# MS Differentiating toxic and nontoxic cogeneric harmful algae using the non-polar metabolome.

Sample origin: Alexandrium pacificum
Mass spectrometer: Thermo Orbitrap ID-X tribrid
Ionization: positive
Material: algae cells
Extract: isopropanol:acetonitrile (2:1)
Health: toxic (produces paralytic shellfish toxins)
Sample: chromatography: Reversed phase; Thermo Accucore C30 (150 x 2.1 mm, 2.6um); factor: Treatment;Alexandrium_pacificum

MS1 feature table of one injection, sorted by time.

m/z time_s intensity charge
943.743 401 7.8e5 -
974.781 401 5.7e5 1
835.585 401 5.1e5 1
903.669 401 4.8e5 1
878.687 402 3.5e6 1
887.616 402 3.0e6 1
934.692 402 3.0e6 1
885.671 402 2.8e6 -
911.696 402 2.7e6 -
966.755 402 2.7e6 -
906.260 402 2.6e6 1
911.616 402 2.2e6 1
898.714 402 1.9e6 1
990.755 402 1.5e6 1
740.640 402 9.0e5 1
692.583 402 8.3e5 1
698.572 402 7.7e5 1
842.630 402 7.1e5 1
858.660 402 6.7e5 -
784.625 402 6.4e5 1
928.703 402 6.4e5 1
948.765 402 4.8e5 -
894.661 402 3.9e6 1
948.729 402 3.8e6 1
953.742 402 3.1e6 -
976.739 402 2.6e6 1
904.761 402 1.5e6 1
994.723 402 9.8e5 1
806.687 402 8.4e5 1
954.718 402 7.0e5 1
768.651 402 5.8e5 1
953.684 402 5.5e5 -
806.630 403 4.1e6 1
856.645 403 1.1e6 1
742.598 403 1.0e6 1
1332.913 403 6.0e5 1
909.717 403 5.0e5 1
887.569 404 2.0e6 1
934.711 404 4.1e6 1
638.656 404 9.6e5 1
